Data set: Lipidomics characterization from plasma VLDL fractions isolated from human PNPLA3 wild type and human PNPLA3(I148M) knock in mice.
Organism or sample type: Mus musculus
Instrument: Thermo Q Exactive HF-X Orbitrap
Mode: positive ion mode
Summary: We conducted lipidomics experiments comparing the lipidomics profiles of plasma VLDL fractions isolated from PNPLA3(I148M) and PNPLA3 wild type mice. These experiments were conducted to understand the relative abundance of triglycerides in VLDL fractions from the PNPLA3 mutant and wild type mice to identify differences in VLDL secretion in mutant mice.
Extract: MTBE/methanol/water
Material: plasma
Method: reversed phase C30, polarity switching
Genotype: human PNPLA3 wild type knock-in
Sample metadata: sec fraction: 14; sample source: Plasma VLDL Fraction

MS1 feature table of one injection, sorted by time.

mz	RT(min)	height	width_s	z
266.1729	22.32	3.1e5	63	-
322.2720	22.32	1.6e5	9	-
414.2698	22.32	1.5e5	20	-
220.1057	22.32	1.5e5	24	-
701.7296	22.32	1.4e5	14	-
278.1602	22.32	1.3e5	6	-
245.1361	22.32	1.2e5	5	-
216.1596	22.32	1.2e5	11	-
294.9389	22.33	1.6e5	26	-
311.1826	22.33	1.5e5	5	-
265.0035	22.33	1.2e5	10	-
944.8650	22.35	3.4e5	9	1
409.1983	22.35	2.4e5	61	-
483.2721	22.35	1.9e5	60	-
204.1241	22.35	1.9e5	44	-
551.2409	22.36	3.0e5	80	-
335.2189	22.36	1.3e5	9	-
911.7764	22.38	2.4e5	6	-
204.1595	22.38	1.8e5	33	-
378.3211	22.38	1.6e5	20	-
320.2559	22.39	2.1e5	61	-
499.4038	22.39	1.2e5	10	-
409.3121	22.41	3.7e5	85	-
810.7914	22.41	2.8e5	4	-
291.2538	22.41	1.5e5	21	-
230.1751	22.41	1.1e5	8	-
496.3848	22.42	1.5e5	15	-
801.4951	22.42	1.4e5	16	-
735.6382	22.42	1.2e5	4	-
212.1758	22.44	1.6e5	61	-
332.1489	22.44	1.4e5	11	-
257.1142	22.44	1.4e5	7	-
240.1079	22.44	1.3e5	26	-
245.1608	22.44	1.2e5	25	-
350.2664	22.45	4.2e5	86	-
986.8905	22.45	3.2e5	66	-
770.6898	22.45	3.2e5	62	-
542.4267	22.45	2.4e5	214	-
385.2926	22.45	1.9e5	59	-
765.7199	22.45	1.9e5	51	-
301.1262	22.45	1.8e5	24	-
294.1549	22.45	1.6e5	3	-
275.1467	22.45	1.6e5	26	-
279.1579	22.45	1.5e5	13	-
224.8745	22.45	1.5e5	20	-
739.7039	22.45	1.4e5	19	-
304.1212	22.45	1.4e5	9	-
267.1435	22.45	1.3e5	9	-
325.2599	22.45	1.1e5	6	-
1050.1336	22.46	1.8e5	14	-
1049.1303	22.46	1.6e5	34	-
364.3054	22.46	1.4e5	16	-
785.6885	22.48	3.0e5	78	-
213.0867	22.48	1.7e5	14	-
964.8686	22.49	2.2e5	5	-
730.6595	22.49	1.6e5	18	-
406.3292	22.51	4.3e5	63	-
356.2853	22.51	2.1e5	58	-
309.1533	22.51	1.5e5	15	-
977.8858	22.51	1.5e5	5	-
1155.1557	22.51	1.4e5	11	-
956.8651	22.51	1.4e5	5	-
440.3138	22.53	1.7e5	14	-
911.8042	22.53	1.7e5	5	-
876.8005	22.53	1.6e5	9	-
264.1810	22.53	1.5e5	10	-
323.1824	22.53	1.2e5	6	-
443.1831	22.55	3.6e5	63	-
960.8864	22.55	2.1e5	5	-
221.1012	22.55	2.0e5	36	-
272.1548	22.57	3.0e5	85	-
241.0695	22.57	1.9e5	6	-
406.2931	22.57	1.8e5	60	-
230.1241	22.57	1.8e5	12	-
227.1865	22.57	1.6e5	12	-
339.1775	22.57	1.6e5	7	-
222.1348	22.57	1.6e5	23	-
327.1778	22.57	1.5e5	38	-
311.1826	22.57	1.4e5	7	-
938.8560	22.58	4.1e5	4	1
248.1121	22.58	2.0e5	30	-
518.2601	22.58	1.8e5	17	-
311.1447	22.58	1.6e5	14	-
561.5721	22.58	1.2e5	7	-
216.1594	22.58	1.2e5	8	-
759.6735	22.60	4.1e5	83	-
265.1269	22.60	2.1e5	64	-
494.4770	22.60	1.5e5	5	-
357.1519	22.60	1.3e5	15	-
549.4817	22.60	1.3e5	3	-
245.1360	22.60	1.2e5	12	-
739.6000	22.61	2.0e5	6	-
215.1755	22.61	1.9e5	60	-
466.3765	22.61	1.8e5	22	-
798.7196	22.61	1.6e5	5	-
577.5691	22.61	1.5e5	9	-
327.3005	22.61	1.4e5	5	-
335.2190	22.61	1.4e5	5	-
217.1198	22.61	1.3e5	15	-
272.1856	22.63	1.6e5	29	-
496.3848	22.63	1.5e5	17	-
814.7150	22.64	2.4e5	58	1
787.6884	22.64	2.2e5	19	-
994.0720	22.64	2.0e5	25	-
686.4398	22.64	1.9e5	57	-
240.1453	22.64	1.9e5	20	-
966.0391	22.64	1.6e5	11	-
210.0851	22.64	1.5e5	15	-
304.1213	22.64	1.4e5	9	-
740.5784	22.66	1.7e5	6	-
360.3238	22.66	1.6e5	10	-
213.1097	22.67	3.9e5	85	-
207.0852	22.67	3.4e5	61	-
775.6951	22.67	1.6e5	9	-
227.1002	22.69	3.8e5	88	-
432.2804	22.69	2.0e5	33	-
547.2889	22.69	1.7e5	17	-
920.8639	22.71	2.8e5	8	-
283.2128	22.71	2.6e5	109	-
267.1567	22.71	1.8e5	31	-
210.0985	22.71	1.7e5	56	-
268.1397	22.71	1.3e5	6	-
248.1353	22.73	2.7e5	217	-
1021.0997	22.73	2.2e5	36	-
338.2172	22.74	3.9e5	9	-
510.4045	22.74	3.2e5	59	-
272.9697	22.74	2.6e5	69	-
400.3212	22.74	2.2e5	10	-
438.3366	22.74	1.8e5	9	-
217.1198	22.74	1.7e5	15	-
1071.9398	22.74	1.6e5	63	1
276.1568	22.74	1.5e5	6	-
723.5121	22.76	4.1e5	7	-
1070.0581	22.76	4.1e5	109	1
209.1536	22.76	3.8e5	26	-
332.1490	22.76	3.5e5	9	-
477.4784	22.76	2.9e5	18	-
371.3153	22.76	2.8e5	7	-
453.3253	22.76	2.8e5	29	-
1042.0273	22.76	2.7e5	197	-
667.6625	22.76	2.6e5	52	-
509.4751	22.76	2.4e5	13	-
571.4615	22.76	2.0e5	50	-
279.1581	22.76	2.0e5	18	-
310.3103	22.76	1.9e5	13	-
714.6591	22.76	1.9e5	8	-
209.1649	22.76	1.9e5	99	-
293.1972	22.76	1.6e5	8	-
212.1394	22.76	1.6e5	11	-
685.5896	22.76	1.6e5	8	-
916.8692	22.77	4.3e5	10	1
658.6518	22.77	3.7e5	4	-
261.2576	22.77	3.6e5	5	-
221.2264	22.77	3.3e5	5	-
425.3663	22.77	3.1e5	240	-
294.1549	22.77	3.0e5	22	-
537.5060	22.77	2.7e5	8	-
211.1441	22.77	2.3e5	20	-
450.3366	22.77	2.2e5	9	-
222.1713	22.77	2.1e5	22	-
685.6595	22.77	2.0e5	4	-
1154.1534	22.77	2.0e5	69	1
361.0334	22.77	2.0e5	19	-
447.3457	22.77	2.0e5	7	-
283.1871	22.77	1.9e5	44	-
271.1765	22.77	1.9e5	24	-
381.3405	22.77	1.8e5	27	-
252.1810	22.77	1.6e5	11	-
207.1493	22.77	1.5e5	19	-
354.2850	22.77	1.4e5	8	-
261.2423	22.79	4.4e5	10	-
278.2688	22.79	4.0e5	9	-
245.2264	22.79	3.8e5	4	-
224.8749	22.79	3.0e5	9	-
420.3319	22.79	3.0e5	12	-
319.2842	22.79	2.9e5	14	-
549.5388	22.79	2.8e5	10	-
673.6973	22.79	2.8e5	77	-
481.4436	22.79	2.4e5	7	-
371.1017	22.79	2.4e5	10	-
996.9887	22.79	2.3e5	4	-
313.9962	22.79	2.1e5	54	-
286.2376	22.79	2.1e5	207	-
408.3324	22.79	2.0e5	198	-
289.2737	22.79	2.0e5	5	-
201.0758	22.79	1.9e5	6	-
452.3582	22.79	1.9e5	103	-
577.5128	22.79	1.8e5	4	-
251.1253	22.79	1.8e5	28	-
466.4063	22.79	1.8e5	5	-
638.6279	22.79	1.8e5	94	-
325.2597	22.79	1.7e5	5	-
567.4920	22.79	1.4e5	7	-
420.3465	22.79	1.3e5	8	-
498.4003	22.80	4.4e5	220	-
231.0936	22.80	3.9e5	10	-
279.0933	22.80	3.8e5	19	-
354.3366	22.80	3.8e5	16	-
521.5053	22.80	3.7e5	75	-
219.0861	22.80	3.3e5	18	-
